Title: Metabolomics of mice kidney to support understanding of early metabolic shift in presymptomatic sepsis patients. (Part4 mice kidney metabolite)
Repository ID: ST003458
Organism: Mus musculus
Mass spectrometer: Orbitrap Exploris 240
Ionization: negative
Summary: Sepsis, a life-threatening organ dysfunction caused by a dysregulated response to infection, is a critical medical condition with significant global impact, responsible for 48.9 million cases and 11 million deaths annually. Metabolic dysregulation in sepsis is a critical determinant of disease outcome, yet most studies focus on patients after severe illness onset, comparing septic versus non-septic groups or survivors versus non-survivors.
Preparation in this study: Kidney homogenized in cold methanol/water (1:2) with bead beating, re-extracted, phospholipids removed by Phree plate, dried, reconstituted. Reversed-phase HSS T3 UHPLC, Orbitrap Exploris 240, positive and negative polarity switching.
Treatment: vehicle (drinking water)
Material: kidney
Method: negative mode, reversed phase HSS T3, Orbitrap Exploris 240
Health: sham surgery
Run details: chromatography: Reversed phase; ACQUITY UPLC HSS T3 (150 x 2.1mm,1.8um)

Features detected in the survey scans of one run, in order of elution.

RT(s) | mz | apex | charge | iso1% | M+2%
362 | 300.193 | 2.4e5 | 1 | 18 | -
362 | 230.997 | 1.2e5 | - | - | -
362 | 414.186 | 1.1e5 | - | - | -
362 | 227.997 | 1.0e5 | - | - | -
362 | 119.908 | 6.7e4 | - | - | -
362 | 706.390 | 6.3e4 | - | - | -
362 | 319.983 | 2.9e5 | 1 | 9 | -
362 | 309.955 | 1.5e5 | - | - | -
362 | 264.957 | 1.4e5 | - | - | -
362 | 254.928 | 1.3e5 | - | - | -
362 | 315.167 | 7.8e4 | - | - | -
362 | 256.926 | 7.5e4 | - | - | -
362 | 306.004 | 7.1e4 | - | - | -
362 | 361.155 | 6.0e4 | - | - | -
363 | 601.311 | 5.3e5 | 1 | 36 | -
363 | 321.985 | 3.3e5 | - | - | -
363 | 332.014 | 2.9e5 | - | - | -
363 | 371.230 | 2.9e5 | - | - | -
363 | 408.077 | 1.9e5 | - | - | -
363 | 319.097 | 1.7e5 | - | - | -
363 | 274.986 | 1.5e5 | - | - | -
363 | 357.961 | 1.4e5 | - | - | -
363 | 323.982 | 1.2e5 | - | - | -
363 | 359.958 | 1.1e5 | - | - | -
363 | 350.172 | 6.3e4 | - | - | -
364 | 467.201 | 4.1e5 | - | - | -
364 | 347.089 | 3.7e5 | - | - | -
364 | 199.109 | 3.0e5 | - | - | -
364 | 688.280 | 1.9e5 | 1 | 30 | -
364 | 820.720 | 1.6e5 | 3 | 167 | -
364 | 584.758 | 1.5e5 | 2 | 58 | -
364 | 407.144 | 1.3e5 | - | - | -
364 | 221.093 | 1.1e5 | - | - | -
364 | 594.760 | 1.1e5 | - | - | -
364 | 322.993 | 8.6e4 | - | - | -
364 | 318.167 | 8.5e4 | - | - | -
364 | 817.434 | 8.4e4 | - | - | -
364 | 373.173 | 8.1e4 | - | - | -
364 | 365.096 | 3.5e5 | - | - | -
364 | 350.021 | 2.7e5 | - | - | -
